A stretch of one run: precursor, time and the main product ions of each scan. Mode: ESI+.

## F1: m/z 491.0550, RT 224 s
- 104.1089: 5
- 154.0513: 5
- 166.9759: 9
- 214.0023: 6
- 220.0877: 26
- 220.0984: 59
- 231.1057: 5
- 245.0454: 6
- 278.0678: 8
- 280.2010: 7
- 282.0761: 25
- 283.0233: 14
- 283.0389: 15
- 284.0403: 5
- 293.1550: 6
- 301.1687: 6
- 303.0792: 11
- 317.0493: 8
- 329.0984: 77
- 330.0907: 8
- 347.0346: 5
- 354.1938: 5
- 360.1036: 5
- 362.0941: 6
- 363.0766: 23
- 363.0939: 43
- 364.0804: 11
- 371.2113: 9
- 414.2428: 12
- 427.0795: 100
- 431.1554: 5
- 444.1795: 6
- 458.2189: 7
- 463.0467: 6
- 463.1892: 5
- 473.2316: 5

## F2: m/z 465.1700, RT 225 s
- 102.0554: 46
- 110.0689: 33
- 119.0499: 33
- 140.0763: 55
- 183.0952: 31
- 185.0707: 33
- 187.1239: 39
- 188.0894: 40
- 205.0436: 34
- 212.0777: 49
- 220.1580: 67
- 253.1525: 37
- 260.1624: 39
- 268.0831: 33
- 275.1172: 64
- 283.1133: 40
- 289.0822: 37
- 297.0634: 36
- 303.1666: 37
- 306.0609: 34
- 307.0963: 31
- 314.1289: 39
- 322.0333: 37
- 326.1398: 36
- 348.1890: 33
- 356.9744: 46
- 363.1812: 46
- 364.1359: 31
- 376.1690: 55
- 388.1400: 55
- 393.1590: 37
- 403.1900: 39
- 407.2082: 100
- 418.2814: 45
- 420.0250: 34
- 421.1878: 51

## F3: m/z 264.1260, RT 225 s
- 83.0875: 9
- 104.0511: 15
- 114.0724: 2
- 130.0719: 4
- 132.0459: 100
- 133.0263: 9
- 133.0363: 5
- 133.0429: 3
- 133.0629: 3
- 136.9313: 3
- 137.0598: 9
- 145.0848: 3
- 148.0458: 2
- 150.0517: 4
- 161.1017: 3
- 164.0688: 17
- 165.0438: 4
- 165.0568: 6
- 182.0724: 2
- 182.0846: 9
- 183.0164: 2
- 190.1178: 3
- 207.0067: 3
- 218.1542: 4
- 219.1168: 2
- 246.1923: 2

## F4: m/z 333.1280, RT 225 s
- 69.0729: 10
- 81.0714: 8
- 98.0055: 5
- 105.0652: 5
- 109.0998: 8
- 110.0843: 6
- 111.0550: 6
- 121.0693: 5
- 123.0466: 9
- 160.1130: 6
- 165.8699: 5
- 173.1282: 5
- 174.1228: 5
- 174.1320: 6
- 191.0386: 5
- 206.1169: 6
- 226.0794: 10
- 245.0900: 10
- 245.1031: 10
- 252.1291: 29
- 255.1873: 6
- 257.1083: 12
- 259.1210: 100
- 259.1315: 25
- 260.1236: 17
- 265.9139: 7
- 275.1912: 8
- 277.1648: 6
- 278.1086: 6
- 279.1194: 8
- 284.1143: 30
- 284.1243: 31
- 285.1143: 7
- 291.1495: 61
- 293.0860: 7
- 315.2216: 8

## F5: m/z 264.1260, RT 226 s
- 102.0928: 2
- 104.0510: 4
- 105.0356: 3
- 107.0746: 3
- 109.0522: 3
- 112.1186: 8
- 120.0509: 2
- 121.0168: 2
- 124.0389: 5
- 131.0597: 3
- 132.0450: 100
- 132.0513: 30
- 132.9934: 2
- 133.0346: 2
- 133.0449: 2
- 134.0366: 9
- 136.0480: 3
- 136.9334: 4
- 137.0673: 7
- 146.0639: 3
- 149.0411: 4
- 156.0860: 4
- 160.1164: 2
- 161.1381: 3
- 164.0687: 14
- 165.1128: 9
- 172.0348: 2
- 173.0721: 3
- 185.0225: 2
- 185.1273: 2
- 203.0501: 5
- 204.0160: 3
- 222.0561: 3

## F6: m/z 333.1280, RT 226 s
- 93.0669: 10
- 95.0626: 10
- 109.0996: 14
- 119.0498: 11
- 129.1021: 10
- 137.0972: 19
- 149.0981: 25
- 157.9954: 19
- 162.0678: 12
- 165.0671: 12
- 181.1152: 19
- 181.1324: 15
- 184.0882: 20
- 201.0710: 18
- 202.0870: 22
- 205.9951: 20
- 213.1403: 18
- 221.0403: 13
- 225.1069: 10
- 226.0392: 16
- 233.0990: 10
- 234.1211: 12
- 237.1278: 11
- 245.0948: 53
- 246.0264: 12
- 259.1125: 14
- 259.1258: 100
- 275.1005: 49
- 284.1031: 14
- 284.1197: 87
- 290.1989: 11
- 291.1384: 34
- 292.1637: 10
- 292.1956: 10
- 316.1545: 19
- 316.2310: 14

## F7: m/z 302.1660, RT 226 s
- 86.0958: 2
- 95.0816: 3
- 108.0842: 2
- 111.1003: 3
- 112.1104: 3
- 119.0854: 4
- 122.1027: 5
- 133.9910: 4
- 135.0775: 2
- 136.1086: 2
- 149.0333: 3
- 152.0677: 2
- 152.1119: 4
- 153.0545: 3
- 154.0851: 3
- 157.1082: 4
- 167.1080: 4
- 204.1477: 3
- 206.1627: 2
- 210.1799: 5
- 210.1910: 6
- 213.1210: 2
- 220.1687: 14
- 223.1311: 4
- 228.1935: 4
- 238.1817: 100
- 239.1836: 11
- 239.1990: 9
- 246.1147: 2
- 256.1861: 16
- 256.1950: 44
- 256.2084: 9
- 257.1507: 3
- 257.1980: 6
- 258.1333: 6
- 263.1142: 4

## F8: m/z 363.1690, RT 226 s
- 86.0962: 42
- 97.0403: 58
- 114.0894: 31
- 114.0953: 37
- 115.0947: 42
- 120.0819: 40
- 145.0243: 46
- 149.0121: 54
- 162.0857: 32
- 166.0493: 31
- 171.0257: 54
- 171.8245: 38
- 176.0852: 37
- 178.0262: 31
- 194.0740: 54
- 194.1312: 57
- 202.0326: 100
- 202.0645: 49
- 204.1236: 40
- 223.1339: 34
- 246.1438: 49
- 252.0259: 46
- 253.1180: 40
- 257.1442: 35
- 262.1664: 37
- 269.0316: 32
- 270.1207: 85
- 288.0490: 37
- 292.1516: 46
- 320.1457: 35
- 320.2119: 38
- 323.1468: 100
- 327.1486: 32
- 335.1986: 51
- 336.1123: 37
- 363.1656: 78

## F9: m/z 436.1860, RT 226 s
- 70.0675: 62
- 70.0716: 54
- 84.0440: 38
- 109.0313: 62
- 120.0812: 31
- 127.0371: 46
- 139.0832: 67
- 145.0304: 36
- 155.0636: 35
- 158.0602: 45
- 167.0765: 47
- 172.1349: 63
- 181.0447: 33
- 194.1494: 33
- 214.1424: 38
- 222.1232: 62
- 241.0014: 42
- 247.1384: 36
- 257.7885: 38
- 259.1713: 46
- 261.1682: 31
- 264.1358: 40
- 277.1252: 60
- 279.0750: 29
- 279.1375: 35
- 283.2006: 55
- 307.1446: 33
- 319.2030: 37
- 324.1453: 31
- 375.2362: 31
- 376.1581: 29
- 377.2581: 42
- 390.1216: 41
- 393.2345: 100
- 398.2090: 46
- 405.0826: 35

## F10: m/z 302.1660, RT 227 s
- 97.0411: 3
- 109.0821: 2
- 117.9267: 2
- 118.9290: 3
- 124.1048: 3
- 127.1006: 3
- 127.9987: 3
- 128.0524: 2
- 129.0693: 3
- 133.1059: 6
- 135.1210: 4
- 138.1287: 2
- 147.0819: 3
- 153.0595: 4
- 171.0539: 3
- 171.1027: 4
- 175.0224: 2
- 178.1226: 3
- 179.0507: 3
- 192.1758: 4
- 193.1203: 3
- 196.0824: 10
- 196.1369: 5
- 214.1552: 4
- 216.1441: 3
- 220.1711: 14
- 221.1786: 5
- 238.1794: 100
- 239.1848: 27
- 239.1986: 5
- 256.1884: 61
- 256.2134: 9
- 257.1942: 8
- 257.2121: 6
- 260.1100: 4
- 302.1672: 8

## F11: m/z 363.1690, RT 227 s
- 84.0798: 43
- 91.0563: 37
- 101.0586: 45
- 134.1012: 83
- 141.1533: 57
- 142.0483: 43
- 151.0454: 57
- 158.0222: 38
- 163.0396: 48
- 165.1302: 35
- 167.0717: 35
- 178.0673: 39
- 202.1224: 37
- 206.1122: 34
- 213.0230: 40
- 214.0744: 62
- 215.0460: 37
- 220.0943: 54
- 221.9958: 34
- 222.0842: 62
- 223.0911: 34
- 223.1514: 46
- 231.0701: 40
- 250.1243: 45
- 250.1531: 43
- 252.1789: 43
- 267.0675: 49
- 270.0449: 48
- 282.1476: 38
- 287.0463: 37
- 290.1741: 100
- 303.1578: 51
- 305.1220: 38
- 309.1309: 40
- 322.0744: 38
- 346.1961: 71

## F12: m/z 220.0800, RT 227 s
- 56.9692: 24
- 93.0577: 14
- 104.0537: 11
- 107.0778: 13
- 107.9841: 13
- 114.0959: 13
- 115.0477: 31
- 115.0538: 46
- 115.0641: 15
- 116.0620: 20
- 117.0286: 10
- 120.0812: 13
- 120.0891: 16
- 128.0582: 20
- 128.0695: 24
- 132.0379: 10
- 133.1124: 28
- 134.0868: 15
- 136.1054: 14
- 142.0621: 100
- 143.0723: 11
- 145.1011: 11
- 145.1124: 14
- 147.1004: 16
- 148.0775: 12
- 159.0332: 13
- 161.0486: 13
- 162.0581: 13
- 163.1185: 25
- 163.1295: 13
- 165.0669: 17
- 172.1172: 12
- 174.0646: 11
- 178.0903: 28
- 186.1072: 19
- 218.0976: 14

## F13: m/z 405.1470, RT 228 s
- 99.0941: 8
- 106.0662: 13
- 117.0720: 11
- 152.1005: 9
- 178.0023: 8
- 181.0944: 10
- 195.1165: 9
- 207.1064: 8
- 215.9960: 8
- 222.1140: 8
- 228.1369: 8
- 230.1169: 8
- 234.0884: 12
- 244.0105: 8
- 246.0893: 8
- 253.0599: 10
- 263.0586: 9
- 274.0603: 11
- 275.1081: 9
- 279.0764: 9
- 289.0929: 17
- 295.1560: 8
- 299.1512: 8
- 305.0840: 8
- 305.1594: 100
- 305.1721: 23
- 319.2176: 8
- 321.2023: 9
- 323.1024: 9
- 341.1439: 8
- 343.1760: 22
- 357.1475: 24
- 359.0926: 9
- 365.1579: 8
- 387.1565: 12
- 391.0717: 12

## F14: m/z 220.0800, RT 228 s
- 77.0419: 13
- 80.0483: 17
- 91.0572: 14
- 92.0512: 15
- 107.0753: 17
- 107.0903: 16
- 108.0136: 28
- 109.0794: 21
- 115.0532: 100
- 115.0610: 30
- 116.0546: 16
- 117.0577: 24
- 118.0614: 13
- 120.0796: 13
- 120.0910: 18
- 120.9512: 14
- 121.0382: 13
- 121.0892: 18
- 131.0880: 13
- 132.0426: 13
- 134.9708: 13
- 140.0518: 18
- 142.0630: 51
- 142.0752: 88
- 143.0690: 17
- 144.0452: 16
- 148.1054: 16
- 152.0500: 17
- 152.0618: 17
- 160.0786: 16
- 163.1023: 17
- 166.0817: 31
- 175.0982: 32
- 186.1277: 19
- 190.0822: 15
- 205.0839: 21

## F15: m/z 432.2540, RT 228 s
- 87.0378: 3
- 87.0499: 5
- 89.0558: 22
- 89.0628: 86
- 131.0701: 5
- 133.0862: 100
- 134.0919: 8
- 149.0966: 3
- 166.0712: 7
- 175.0995: 8
- 175.1055: 3
- 177.1110: 7
- 177.1197: 9
- 184.0402: 3
- 184.0992: 3
- 206.1167: 3
- 223.0236: 3
- 235.0796: 3
- 248.1502: 3
- 254.0367: 3
- 261.1438: 3
- 270.0668: 3
- 270.1341: 3
- 283.1747: 3
- 296.0728: 3
- 304.7964: 3
- 312.1437: 3
- 324.0357: 3
- 335.1918: 3
- 359.7291: 3
- 368.0526: 3
- 371.1375: 3
- 375.1457: 5
- 385.2036: 6
- 415.0792: 4
- 416.1179: 3

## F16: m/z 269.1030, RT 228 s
- 77.0369: 6
- 83.9715: 3
- 96.0456: 4
- 98.0652: 4
- 98.0761: 3
- 109.1026: 4
- 112.0726: 4
- 112.1128: 13
- 121.0129: 3
- 121.0646: 11
- 127.0783: 4
- 132.0791: 4
- 135.0446: 7
- 135.1262: 6
- 150.0885: 3
- 154.0488: 3
- 154.0590: 4
- 158.0580: 3
- 160.1119: 4
- 161.1029: 4
- 162.1025: 3
- 164.0653: 5
- 166.0609: 3
- 169.0828: 4
- 169.1023: 5
- 187.0042: 3
- 188.0702: 7
- 209.1166: 5
- 210.0946: 100
- 211.0726: 3
- 224.0857: 7
- 234.1443: 11
- 234.1547: 5
- 238.1756: 4
- 252.1326: 5
- 265.0956: 3

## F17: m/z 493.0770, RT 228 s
- 99.0874: 7
- 107.0543: 7
- 107.0861: 4
- 158.0880: 4
- 168.0525: 5
- 171.0840: 5
- 181.0374: 7
- 185.9919: 6
- 207.0406: 4
- 209.9047: 5
- 223.0257: 4
- 225.0767: 100
- 240.1776: 8
- 244.1152: 5
- 246.1627: 10
- 259.0761: 8
- 278.1729: 5
- 285.1074: 6
- 289.1398: 5
- 313.1139: 5
- 322.1633: 5
- 325.0931: 5
- 349.1956: 5
- 369.0869: 7
- 378.6585: 5
- 379.2662: 55
- 380.1302: 5
- 380.1594: 5
- 384.1420: 5
- 422.1484: 5
- 429.0889: 8
- 431.2509: 5
- 434.2879: 5
- 447.2551: 5
- 475.2188: 9
- 484.0948: 5

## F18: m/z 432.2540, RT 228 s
- 89.0587: 100
- 89.0652: 40
- 90.0688: 7
- 131.0672: 4
- 133.0857: 84
- 133.0944: 24
- 134.0905: 3
- 137.0958: 3
- 166.0597: 2
- 166.0698: 7
- 166.0806: 9
- 166.0947: 2
- 177.1115: 15
- 177.1214: 4
- 199.0871: 3
- 222.1561: 2
- 257.0294: 2
- 265.0838: 2
- 265.0933: 2
- 287.0609: 4
- 295.1984: 4
- 301.0306: 2
- 345.0824: 2
- 371.1474: 3
- 388.1206: 2
- 418.2633: 4

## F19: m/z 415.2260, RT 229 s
- 73.0324: 4
- 89.0597: 100
- 110.0762: 11
- 114.1095: 5
- 133.0768: 8
- 133.0845: 19
- 133.0909: 10
- 134.0874: 6
- 135.0896: 5
- 154.0873: 4
- 169.0587: 5
- 176.1097: 8
- 177.1111: 10
- 178.1231: 8
- 203.0815: 5
- 205.9664: 5
- 207.0610: 9
- 207.1304: 8
- 244.0715: 6
- 256.0549: 4
- 269.0764: 4
- 271.0299: 4
- 273.0081: 5
- 301.1414: 4
- 303.9400: 4
- 314.0769: 4
- 316.3145: 11
- 318.1935: 4
- 342.1599: 5
- 356.1120: 4
- 368.1609: 5
- 374.1365: 5
- 397.2332: 7
- 398.2414: 4
- 401.1396: 4
- 413.1723: 14

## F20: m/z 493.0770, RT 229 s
- 100.0953: 5
- 100.1231: 5
- 104.1088: 5
- 111.0580: 6
- 128.1092: 4
- 157.0255: 4
- 163.0450: 6
- 170.1544: 6
- 181.0544: 15
- 194.1573: 4
- 211.0742: 4
- 218.1080: 12
- 225.0753: 100
- 238.0926: 4
- 243.0784: 4
- 246.1518: 7
- 251.1086: 7
- 263.1473: 6
- 264.1233: 5
- 268.1472: 8
- 296.1645: 5
- 325.0821: 7
- 367.2327: 6
- 371.1394: 4
- 379.2499: 8
- 379.2691: 29
- 379.2867: 14
- 380.2882: 12
- 383.0526: 8
- 402.1048: 4
- 422.2213: 7
- 429.1403: 5
- 429.2369: 4
- 433.2154: 19
- 435.9840: 4
- 475.0786: 4

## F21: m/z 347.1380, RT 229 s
- 69.0692: 28
- 111.0803: 23
- 112.9905: 25
- 119.0855: 43
- 124.0157: 46
- 130.0529: 24
- 141.1127: 29
- 142.9415: 30
- 144.0877: 27
- 154.0249: 22
- 161.0050: 27
- 162.1273: 33
- 167.0392: 22
- 173.0879: 45
- 174.1290: 24
- 178.0571: 29
- 178.1273: 27
- 183.0582: 24
- 191.1661: 24
- 204.9746: 24
- 206.1334: 23
- 210.0729: 29
- 217.1043: 63
- 219.0771: 36
- 220.1313: 38
- 222.1684: 44
- 237.0718: 29
- 248.0065: 26
- 257.1011: 48
- 285.1640: 38
- 285.1923: 24
- 289.1311: 26
- 289.1591: 100
- 303.1559: 62
- 307.1564: 50
- 329.2226: 34

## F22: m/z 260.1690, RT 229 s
- 92.9697: 22
- 120.0442: 23
- 120.0791: 32
- 122.0736: 22
- 132.0850: 37
- 133.0724: 24
- 136.1214: 26
- 137.0737: 66
- 146.0636: 30
- 146.1035: 58
- 148.1069: 22
- 155.0607: 22
- 160.1186: 46
- 172.1133: 98
- 173.1224: 94
- 174.1090: 57
- 175.0454: 30
- 181.0976: 22
- 185.0920: 23
- 187.1387: 70
- 188.1441: 23
- 191.0605: 24
- 202.1378: 34
- 212.0953: 28
- 214.1304: 32
- 214.1549: 44
- 216.0876: 28
- 220.0497: 28
- 226.0761: 28
- 228.1756: 100
- 230.1515: 23
- 240.0789: 29
- 243.1036: 32
- 244.1559: 43
- 246.1856: 27
- 260.1667: 66

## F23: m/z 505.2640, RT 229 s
- 116.0681: 3
- 117.0908: 5
- 149.0785: 5
- 153.1411: 4
- 169.8776: 4
- 176.0492: 4
- 185.1017: 4
- 187.0923: 3
- 195.0275: 5
- 196.1337: 4
- 200.1364: 4
- 215.1385: 3
- 220.0712: 5
- 230.1494: 4
- 236.0820: 4
- 251.0928: 100
- 256.3145: 7
- 270.1189: 5
- 276.0695: 4
- 282.1867: 5
- 283.0698: 3
- 288.9823: 4
- 293.1528: 4
- 306.0808: 7
- 316.1677: 3
- 335.4169: 12
- 339.0438: 4
- 341.1718: 5
- 346.1135: 5
- 354.1530: 4
- 376.1021: 7
- 387.4587: 5
- 437.2251: 9
- 437.2381: 34
- 438.2467: 5
- 464.1385: 5

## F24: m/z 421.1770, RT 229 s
- 86.0959: 32
- 115.0704: 49
- 121.0284: 38
- 124.0767: 33
- 132.0379: 32
- 143.1173: 100
- 148.9404: 52
- 163.0358: 35
- 174.0215: 52
- 184.1358: 46
- 215.1196: 32
- 252.1998: 33
- 254.9295: 44
- 260.0185: 79
- 263.0715: 41
- 263.1555: 43
- 275.0022: 48
- 287.0307: 40
- 287.1622: 51
- 292.1075: 32
- 293.2103: 35
- 301.6921: 38
- 303.1267: 37
- 316.1205: 60
- 318.1350: 40
- 320.2493: 59
- 323.1488: 49
- 339.1923: 40
- 342.2126: 56
- 344.0705: 35
- 357.1590: 41
- 360.1430: 43
- 362.0896: 60
- 362.2465: 73
- 363.1853: 59
- 378.1908: 38

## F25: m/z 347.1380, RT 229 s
- 65.0368: 49
- 80.0454: 35
- 96.0817: 40
- 97.0540: 44
- 108.0805: 40
- 117.0530: 44
- 117.0729: 58
- 122.0281: 54
- 142.1203: 37
- 151.1233: 58
- 153.1005: 37
- 157.0548: 40
- 162.0887: 42
- 163.0382: 95
- 170.9979: 35
- 184.0723: 35
- 191.0501: 35
- 193.1139: 47
- 201.0877: 67
- 211.0807: 51
- 217.1030: 74
- 229.0820: 53
- 232.9342: 42
- 233.1315: 37
- 247.1247: 40
- 247.1882: 49
- 260.1600: 39
- 263.1383: 100
- 268.0930: 75
- 275.1128: 58
- 277.1729: 39
- 283.0760: 51
- 285.1747: 51
- 307.1163: 79
- 310.1606: 39
- 311.1431: 37

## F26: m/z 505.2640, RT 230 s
- 122.0996: 15
- 181.1725: 13
- 209.0952: 21
- 212.0152: 13
- 230.8068: 22
- 231.0324: 14
- 245.0918: 22
- 251.0900: 100
- 260.0546: 14
- 263.1508: 13
- 280.9698: 19
- 283.1368: 14
- 288.0588: 13
- 289.0883: 16
- 290.1047: 15
- 295.0938: 14
- 302.1156: 28
- 306.0842: 19
- 313.7234: 27
- 331.1656: 34
- 358.0634: 13
- 362.0459: 25
- 363.1786: 15
- 364.0681: 20
- 398.0893: 13
- 429.6790: 15
- 437.2249: 44
- 437.2397: 38
- 438.2426: 13
- 443.0657: 13
- 459.1999: 15
- 459.2166: 22
- 477.2689: 20
- 487.3547: 18
- 488.2046: 24
- 488.3412: 29

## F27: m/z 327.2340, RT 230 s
- 62.0632: 5
- 77.0464: 7
- 81.0742: 5
- 100.1146: 6
- 107.0498: 5
- 110.0381: 8
- 110.0644: 4
- 120.0678: 4
- 123.1093: 5
- 125.0959: 10
- 126.0896: 7
- 138.1245: 11
- 148.1143: 14
- 166.1252: 54
- 167.1047: 7
- 170.1233: 8
- 174.0095: 5
- 178.1619: 7
- 183.1649: 6
- 184.1335: 38
- 184.1431: 8
- 185.1386: 5
- 192.1507: 6
- 196.1386: 7
- 198.9996: 9
- 202.1136: 5
- 209.1682: 14
- 210.1504: 58
- 227.1774: 100
- 227.8785: 5
- 228.1681: 5
- 228.1814: 15
- 245.1925: 31
- 251.1311: 9
- 292.2142: 12
- 309.1679: 6

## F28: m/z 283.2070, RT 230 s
- 71.0452: 10
- 71.0538: 13
- 82.0737: 10
- 91.0527: 6
- 93.0714: 6
- 95.0854: 17
- 100.0776: 11
- 107.0852: 8
- 107.0916: 10
- 121.0939: 7
- 121.0984: 17
- 122.1070: 6
- 123.1190: 6
- 131.0945: 7
- 135.0827: 6
- 146.1044: 6
- 148.1070: 11
- 148.1163: 13
- 166.1207: 93
- 166.1313: 30
- 184.0482: 7
- 184.1339: 100
- 185.1440: 8
- 200.9348: 6
- 201.1545: 9
- 201.1755: 7
- 207.0732: 6
- 209.1745: 7
- 220.9293: 9
- 222.1081: 6
- 222.1465: 9
- 224.1295: 6
- 247.1802: 6
- 255.1026: 9
- 265.1433: 8
- 266.2140: 13

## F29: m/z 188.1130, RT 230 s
- 81.0664: 8
- 89.0107: 12
- 102.0515: 11
- 105.0694: 9
- 114.9847: 9
- 115.0490: 22
- 117.0544: 10
- 117.0614: 9
- 121.0630: 9
- 125.0593: 8
- 127.0552: 12
- 127.0609: 8
- 130.9311: 11
- 133.0854: 8
- 139.0172: 9
- 144.0782: 41
- 144.0963: 9
- 145.0844: 8
- 145.0955: 10
- 146.0673: 15
- 147.0139: 9
- 148.0037: 8
- 157.0538: 8
- 158.0561: 12
- 158.0965: 8
- 159.0963: 15
- 160.0862: 9
- 160.1115: 100
- 161.1156: 8
- 170.0538: 8
- 173.0615: 9
- 173.1037: 8
- 173.1144: 8
- 173.1234: 9
- 174.0633: 8
- 188.1114: 9

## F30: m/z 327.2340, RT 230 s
- 82.0634: 7
- 82.0680: 5
- 89.0621: 7
- 94.0741: 4
- 112.1169: 5
- 122.1004: 5
- 123.0829: 9
- 125.1017: 5
- 130.0525: 5
- 149.1026: 11
- 152.1127: 6
- 166.0985: 6
- 166.1235: 37
- 167.1062: 6
- 167.1146: 15
- 175.1302: 4
- 181.0949: 4
- 182.1557: 7
- 184.1291: 34
- 184.1396: 35
- 186.1526: 4
- 188.0953: 5
- 193.1364: 4
- 210.1452: 38
- 211.1617: 4
- 220.1006: 7
- 223.0490: 6
- 227.1748: 100
- 227.8716: 5
- 228.1022: 4
- 228.1718: 10
- 228.1835: 11
- 245.1855: 41
- 263.2010: 6
- 266.2122: 8
- 269.0726: 5

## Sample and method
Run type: blank
Title: CoverCrop RootExudates LCMS/MS DDA
Repository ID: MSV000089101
